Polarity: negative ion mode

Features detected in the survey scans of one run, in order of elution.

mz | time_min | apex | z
301.789 | 2.75 | 1.5e1 | -
594.187 | 2.82 | 1.1e1 | -
300.786 | 2.86 | 1.4e1 | -
146.900 | 2.87 | 3.0e1 | -
146.932 | 2.91 | 1.3e1 | -
184.891 | 2.92 | 1.4e1 | -
242.879 | 2.92 | 9.1e0 | -
115.922 | 2.92 | 7.5e0 | -
190.890 | 2.94 | 1.8e1 | -
187.890 | 2.94 | 1.2e1 | -
186.889 | 2.94 | 1.0e1 | -
250.943 | 2.96 | 2.8e1 | -
247.943 | 2.96 | 2.1e1 | -
305.788 | 2.98 | 1.8e1 | -
144.896 | 3.03 | 1.9e1 | -
611.135 | 3.04 | 2.0e1 | -
303.784 | 3.04 | 1.5e1 | -
542.730 | 3.06 | 9.1e0 | -
560.939 | 3.11 | 9.1e0 | -
246.937 | 3.15 | 3.1e1 | -
308.789 | 3.18 | 1.6e1 | -
145.899 | 3.18 | 1.5e1 | -
306.788 | 3.21 | 2.2e1 | -
305.784 | 3.21 | 2.1e1 | -
142.899 | 3.21 | 1.2e1 | -
148.900 | 3.23 | 1.4e1 | -
216.833 | 3.23 | 7.1e0 | -
145.899 | 3.25 | 1.5e1 | -
140.900 | 3.26 | 1.9e1 | -
595.026 | 3.37 | 3.0e1 | -
436.044 | 3.45 | 3.0e1 | -
145.900 | 3.45 | 1.3e1 | -
304.788 | 3.47 | 2.0e1 | -
303.796 | 3.47 | 1.1e1 | -
137.012 | 3.50 | 2.2e1 | -
144.898 | 3.50 | 2.1e1 | -
784.161 | 3.52 | 2.4e1 | -
116.927 | 3.57 | 1.1e1 | -
217.830 | 3.59 | 8.1e0 | -
146.898 | 3.60 | 2.4e1 | -
248.942 | 3.62 | 3.0e1 | -
158.894 | 3.64 | 3.0e1 | -
143.898 | 3.66 | 2.1e1 | -
980.073 | 3.74 | 3.1e1 | -
808.201 | 3.74 | 2.7e1 | -
899.109 | 3.76 | 2.9e1 | -
146.898 | 3.77 | 2.8e1 | -
116.927 | 3.79 | 1.5e1 | -
757.220 | 3.81 | 2.3e1 | -
140.899 | 3.83 | 1.4e1 | -
250.945 | 3.88 | 3.0e1 | -
857.126 | 3.88 | 1.6e1 | -
148.900 | 3.89 | 1.3e1 | -
835.026 | 3.95 | 3.0e1 | -
740.026 | 3.98 | 3.1e1 | -
248.942 | 4.01 | 2.5e1 | -
881.119 | 4.03 | 1.8e1 | -
747.246 | 4.06 | 2.8e1 | -
883.090 | 4.08 | 1.3e1 | -
743.071 | 4.10 | 3.3e1 | -
768.023 | 4.10 | 3.0e1 | -
143.901 | 4.13 | 1.8e1 | -
551.170 | 4.15 | 3.1e1 | -
140.903 | 4.17 | 1.7e1 | -
148.904 | 4.20 | 1.7e1 | -
811.997 | 4.35 | 2.6e1 | -
696.076 | 4.39 | 2.6e1 | -
137.008 | 4.44 | 1.8e1 | -
143.897 | 4.46 | 2.7e1 | -
237.872 | 4.46 | 9.7e0 | -
246.940 | 4.47 | 2.2e1 | -
144.898 | 4.47 | 2.2e1 | -
145.902 | 4.47 | 1.7e1 | -
777.251 | 4.49 | 1.6e1 | -
158.894 | 4.51 | 3.0e1 | -
305.790 | 4.51 | 1.8e1 | -
218.829 | 4.52 | 9.1e0 | -
116.928 | 4.59 | 3.1e1 | -
782.034 | 4.64 | 2.4e1 | -
1293.454 | 4.66 | 3.3e1 | -
815.026 | 4.66 | 2.2e1 | -
720.042 | 4.69 | 3.3e1 | -
148.902 | 4.74 | 1.5e1 | -
248.938 | 4.80 | 2.4e1 | -
585.205 | 4.80 | 2.3e1 | -
246.939 | 4.81 | 2.4e1 | -
901.452 | 4.81 | 2.1e1 | -
137.008 | 4.86 | 2.2e1 | -
580.904 | 4.88 | 1.7e1 | -
1115.321 | 4.88 | 1.2e1 | -
308.789 | 4.90 | 1.4e1 | -
913.357 | 4.93 | 1.2e1 | -
115.920 | 4.95 | 1.2e1 | -
142.900 | 4.98 | 1.2e1 | -
739.225 | 5.00 | 2.5e1 | -
307.793 | 5.00 | 1.5e1 | -
310.786 | 5.00 | 1.4e1 | -
759.283 | 5.02 | 1.8e1 | -
609.157 | 5.03 | 3.1e1 | -
1042.396 | 5.03 | 2.3e1 | -
651.404 | 5.03 | 1.4e1 | -
270.867 | 5.03 | 1.2e1 | -
246.941 | 5.05 | 2.2e1 | -
300.790 | 5.07 | 1.6e1 | -
137.010 | 5.10 | 1.6e1 | -
1085.372 | 5.10 | 6.1e0 | -
302.789 | 5.12 | 1.9e1 | -
146.900 | 5.14 | 3.2e1 | -
143.899 | 5.14 | 2.3e1 | -
240.874 | 5.15 | 1.5e1 | -
246.936 | 5.17 | 2.8e1 | -
415.199 | 5.17 | 2.5e1 | -
140.900 | 5.17 | 2.3e1 | -
791.282 | 5.19 | 1.7e1 | -
190.892 | 5.20 | 1.9e1 | -
145.897 | 5.20 | 1.7e1 | -
690.032 | 5.20 | 1.1e1 | -
1058.401 | 5.22 | 2.0e1 | -
1143.379 | 5.22 | 7.1e0 | -
307.793 | 5.24 | 1.8e1 | -
250.948 | 5.25 | 2.6e1 | -
148.905 | 5.25 | 1.9e1 | -
385.145 | 5.25 | 1.0e1 | -
304.788 | 5.27 | 2.1e1 | -
303.786 | 5.27 | 1.3e1 | -
824.305 | 5.27 | 1.1e1 | -
223.059 | 5.29 | 2.6e1 | -
246.941 | 5.29 | 2.1e1 | -
302.788 | 5.29 | 1.8e1 | -
301.787 | 5.29 | 1.5e1 | -
607.161 | 5.31 | 1.5e1 | -
270.870 | 5.31 | 1.2e1 | -
146.931 | 5.31 | 9.1e0 | -
190.888 | 5.32 | 1.6e1 | -
234.876 | 5.32 | 5.4e0 | -
248.942 | 5.34 | 2.6e1 | -
144.898 | 5.36 | 2.8e1 | -
447.098 | 5.37 | 2.8e1 | -
305.785 | 5.37 | 2.0e1 | -
218.823 | 5.37 | 1.1e1 | -
895.331 | 5.39 | 2.6e1 | -
302.794 | 5.39 | 2.0e1 | -
401.794 | 5.39 | 8.2e0 | -
117.926 | 5.39 | 6.6e0 | -
237.079 | 5.41 | 3.2e1 | -
910.346 | 5.41 | 3.1e1 | -
246.938 | 5.41 | 2.4e1 | -
137.010 | 5.41 | 1.6e1 | -
247.940 | 5.41 | 1.2e1 | -
1024.236 | 5.42 | 1.9e1 | -
344.869 | 5.42 | 1.7e1 | -
176.857 | 5.42 | 7.1e0 | -
477.108 | 5.44 | 1.9e1 | -
593.139 | 5.44 | 1.6e1 | -
307.789 | 5.44 | 1.4e1 | -
303.791 | 5.44 | 1.4e1 | -
115.922 | 5.46 | 1.5e1 | -
736.283 | 5.48 | 1.6e1 | -
145.900 | 5.48 | 1.5e1 | -
142.896 | 5.48 | 1.4e1 | -
187.888 | 5.48 | 1.0e1 | -
103.922 | 5.48 | 7.1e0 | -
300.794 | 5.49 | 1.6e1 | -
825.339 | 5.49 | 1.2e1 | -
140.903 | 5.54 | 1.9e1 | -
190.892 | 5.54 | 1.6e1 | -
259.830 | 5.54 | 9.1e0 | -
704.243 | 5.58 | 3.3e1 | -
903.087 | 5.58 | 2.5e1 | -
700.225 | 5.58 | 2.0e1 | -
974.060 | 5.58 | 1.1e1 | -
747.221 | 5.59 | 2.7e1 | -
818.179 | 5.59 | 2.6e1 | 1
705.259 | 5.59 | 2.1e1 | -
736.052 | 5.59 | 5.1e0 | -
187.888 | 5.63 | 1.4e1 | -
250.942 | 5.65 | 2.8e1 | -
248.937 | 5.65 | 1.6e1 | -
190.886 | 5.66 | 2.1e1 | -
115.919 | 5.68 | 1.8e1 | -
137.007 | 5.68 | 1.8e1 | -
306.788 | 5.68 | 1.7e1 | -
303.788 | 5.70 | 1.4e1 | -
471.115 | 5.71 | 2.2e1 | -
261.828 | 5.73 | 9.1e0 | -
247.941 | 5.75 | 2.0e1 | -
839.288 | 5.75 | 1.9e1 | -
607.179 | 5.75 | 1.2e1 | -
143.900 | 5.76 | 2.7e1 | -
401.808 | 5.78 | 1.2e1 | -
183.014 | 5.80 | 1.0e1 | -
137.012 | 5.82 | 1.6e1 | -
344.863 | 5.82 | 1.6e1 | -
145.900 | 5.82 | 1.5e1 | -
142.900 | 5.83 | 1.7e1 | -
140.900 | 5.87 | 2.1e1 | -
928.132 | 5.92 | 3.0e1 | -
909.178 | 5.92 | 2.7e1 | -
137.008 | 5.92 | 1.5e1 | -
805.209 | 5.93 | 2.9e1 | -
694.280 | 5.95 | 2.7e1 | -
724.273 | 5.95 | 2.0e1 | -
145.901 | 6.00 | 1.7e1 | -
250.944 | 6.04 | 2.2e1 | -
300.796 | 6.05 | 1.2e1 | -
140.903 | 6.07 | 1.9e1 | -
190.887 | 6.07 | 1.7e1 | -
593.148 | 6.07 | 1.1e1 | -
142.901 | 6.09 | 1.6e1 | -
735.969 | 6.09 | 6.5e0 | -
246.940 | 6.10 | 2.0e1 | -
305.790 | 6.10 | 1.8e1 | -
303.796 | 6.12 | 1.4e1 | -
218.826 | 6.12 | 1.3e1 | -
240.869 | 6.12 | 8.6e0 | -
100.934 | 6.14 | 9.1e0 | -
856.196 | 6.14 | 8.1e0 | -
971.507 | 6.16 | 2.1e1 | -
721.287 | 6.16 | 1.0e1 | -
220.831 | 6.17 | 1.5e1 | -
300.790 | 6.19 | 1.5e1 | -
810.275 | 6.19 | 5.1e0 | -
308.779 | 6.21 | 2.0e1 | -
577.170 | 6.21 | 1.3e1 | -
100.931 | 6.21 | 9.1e0 | -
344.859 | 6.22 | 1.6e1 | -
188.891 | 6.22 | 1.0e1 | -
532.743 | 6.22 | 9.1e0 | -
145.897 | 6.24 | 2.1e1 | -
345.862 | 6.24 | 8.1e0 | -
102.935 | 6.26 | 1.4e1 | -
184.896 | 6.26 | 8.8e0 | -
751.312 | 6.27 | 1.9e1 | -
806.218 | 6.27 | 1.7e1 | -
102.951 | 6.27 | 7.1e0 | -
137.010 | 6.29 | 2.1e1 | -
802.209 | 6.29 | 7.1e0 | -
187.889 | 6.33 | 1.4e1 | -
247.939 | 6.33 | 1.0e1 | -
721.297 | 6.34 | 1.0e1 | -
836.205 | 6.34 | 1.0e1 | -
305.784 | 6.36 | 1.5e1 | -
561.315 | 6.36 | 8.7e0 | -
187.940 | 6.38 | 5.1e0 | -
790.206 | 6.39 | 2.0e1 | -
630.274 | 6.39 | 1.6e1 | -
192.891 | 6.39 | 1.0e1 | -
117.926 | 6.39 | 1.0e1 | -
342.860 | 6.39 | 1.0e1 | -
733.299 | 6.39 | 9.1e0 | -
702.269 | 6.41 | 1.8e1 | -
146.933 | 6.44 | 1.4e1 | -
455.229 | 6.44 | 1.2e1 | -
102.950 | 6.44 | 1.2e1 | -
447.807 | 6.48 | 7.1e0 | -
734.301 | 6.51 | 3.2e1 | -
259.827 | 6.53 | 1.0e1 | -
529.697 | 6.53 | 6.1e0 | -
144.898 | 6.56 | 2.7e1 | -
115.920 | 6.56 | 2.2e1 | -
261.822 | 6.56 | 9.1e0 | -
184.890 | 6.58 | 1.0e1 | -
345.882 | 6.58 | 5.1e0 | -
142.898 | 6.60 | 1.7e1 | -
179.106 | 6.60 | 1.5e1 | -
300.877 | 6.60 | 5.1e0 | -
157.931 | 6.60 | 3.0e0 | -
145.902 | 6.61 | 2.1e1 | -
148.903 | 6.61 | 1.3e1 | -
260.819 | 6.61 | 1.0e1 | -
430.801 | 6.61 | 6.1e0 | -
176.885 | 6.61 | 5.1e0 | -
250.948 | 6.63 | 1.9e1 | -
308.783 | 6.63 | 1.3e1 | -
187.892 | 6.63 | 1.0e1 | -
248.939 | 6.65 | 2.4e1 | -
873.326 | 6.65 | 3.0e0 | -
348.840 | 6.67 | 7.1e0 | -
661.240 | 6.68 | 1.4e1 | -
174.861 | 6.68 | 9.1e0 | -
270.867 | 6.70 | 1.4e1 | -
316.872 | 6.70 | 8.1e0 | -
256.833 | 6.70 | 7.1e0 | -
740.136 | 6.70 | 5.1e0 | -
220.826 | 6.72 | 1.4e1 | -
429.798 | 6.72 | 1.3e1 | -
218.831 | 6.72 | 8.1e0 | -
222.828 | 6.72 | 6.1e0 | -
190.890 | 6.73 | 2.1e1 | -
137.011 | 6.73 | 1.7e1 | -
103.921 | 6.73 | 1.0e1 | -
234.862 | 6.73 | 6.1e0 | -
190.929 | 6.75 | 6.4e0 | -
190.887 | 6.77 | 1.5e1 | -
188.888 | 6.77 | 1.3e1 | -
303.781 | 6.77 | 1.1e1 | -
503.125 | 6.77 | 9.1e0 | -
180.894 | 6.77 | 5.1e0 | -
146.938 | 6.80 | 1.5e1 | -
175.878 | 6.80 | 8.1e0 | -
675.276 | 6.82 | 1.1e1 | -
102.948 | 6.84 | 1.2e1 | -
496.735 | 6.84 | 1.1e1 | -
439.234 | 6.85 | 2.5e1 | -
148.905 | 6.85 | 1.8e1 | -
270.863 | 6.85 | 1.2e1 | -
172.961 | 6.85 | 4.1e0 | -
117.926 | 6.87 | 9.1e0 | -
158.892 | 6.89 | 3.1e1 | -
246.937 | 6.89 | 2.1e1 | -
218.827 | 6.89 | 1.6e1 | -
114.933 | 6.89 | 6.1e0 | -
144.899 | 6.90 | 2.8e1 | -
187.896 | 6.90 | 1.2e1 | -
154.951 | 6.90 | 6.3e0 | -
320.759 | 6.90 | 6.1e0 | -
356.756 | 6.90 | 4.1e0 | -
306.795 | 6.92 | 1.3e1 | -
262.820 | 6.92 | 1.1e1 | -
140.897 | 6.94 | 1.9e1 | -
169.876 | 6.94 | 4.1e0 | -
143.899 | 6.96 | 2.7e1 | -
429.811 | 6.96 | 1.1e1 | -
100.939 | 6.96 | 1.1e1 | -
174.873 | 6.96 | 9.2e0 | -
186.888 | 6.96 | 5.1e0 | -
140.901 | 6.97 | 2.5e1 | -
175.870 | 6.97 | 4.2e0 | -
342.864 | 6.99 | 7.3e0 | -
444.709 | 6.99 | 6.1e0 | -
645.619 | 6.99 | 4.1e0 | -
102.935 | 7.02 | 1.5e1 | -
146.939 | 7.02 | 1.0e1 | -
452.720 | 7.02 | 3.3e0 | -
308.785 | 7.04 | 1.1e1 | -
249.812 | 7.04 | 5.1e0 | -
218.832 | 7.06 | 1.0e1 | -
175.874 | 7.06 | 7.1e0 | -
214.821 | 7.06 | 3.0e0 | -
250.941 | 7.07 | 2.2e1 | -
100.934 | 7.07 | 1.5e1 | -
137.011 | 7.11 | 1.3e1 | -
248.937 | 7.13 | 1.8e1 | -
459.718 | 7.13 | 6.1e0 | -
150.917 | 7.13 | 4.1e0 | -
300.789 | 7.14 | 1.2e1 | -
305.790 | 7.16 | 2.0e1 | -
246.940 | 7.16 | 1.8e1 | -
146.934 | 7.16 | 1.5e1 | -
104.930 | 7.16 | 5.1e0 | -
301.787 | 7.18 | 1.0e1 | -
320.762 | 7.19 | 1.0e1 | -
261.832 | 7.19 | 9.1e0 | -
536.693 | 7.19 | 5.1e0 | -
338.865 | 7.21 | 5.1e0 | -
248.942 | 7.23 | 2.1e1 | -
145.901 | 7.23 | 1.6e1 | -
542.724 | 7.23 | 8.1e0 | -
734.287 | 7.24 | 1.5e1 | -
103.918 | 7.24 | 8.1e0 | -
112.984 | 7.24 | 6.1e0 | -
303.787 | 7.26 | 1.2e1 | -
188.889 | 7.26 | 1.0e1 | -
142.897 | 7.28 | 1.6e1 | -
853.464 | 7.28 | 7.1e0 | -
533.731 | 7.28 | 6.1e0 | -
237.869 | 7.31 | 8.7e0 | -
184.892 | 7.33 | 8.1e0 | -
101.934 | 7.33 | 5.0e0 | -
142.894 | 7.35 | 1.5e1 | -
457.786 | 7.35 | 9.1e0 | -
310.792 | 7.36 | 8.1e0 | -
104.927 | 7.36 | 6.1e0 | -
144.899 | 7.38 | 3.0e1 | -
142.899 | 7.38 | 1.4e1 | -
613.369 | 7.38 | 1.3e1 | -
593.150 | 7.38 | 3.9e0 | -
146.942 | 7.41 | 1.6e1 | -
189.890 | 7.41 | 6.1e0 | -
250.942 | 7.45 | 1.7e1 | -
693.328 | 7.45 | 1.4e1 | -
307.786 | 7.45 | 1.4e1 | -
259.825 | 7.45 | 9.9e0 | -
137.008 | 7.47 | 2.3e1 | -
218.828 | 7.47 | 1.4e1 | -
174.865 | 7.47 | 1.2e1 | -
258.825 | 7.47 | 9.1e0 | -
117.928 | 7.47 | 8.4e0 | -
102.950 | 7.50 | 1.0e1 | -
112.987 | 7.53 | 9.1e0 | -
101.936 | 7.55 | 6.1e0 | -
206.974 | 7.55 | 3.0e0 | -
142.898 | 7.57 | 2.3e1 | -
759.295 | 7.57 | 4.1e0 | -
240.874 | 7.58 | 1.0e1 | -
607.312 | 7.58 | 5.1e0 | -
272.788 | 7.58 | 3.7e0 | -
342.841 | 7.60 | 8.9e0 | -
118.928 | 7.60 | 8.0e0 | -
490.789 | 7.60 | 5.1e0 | -
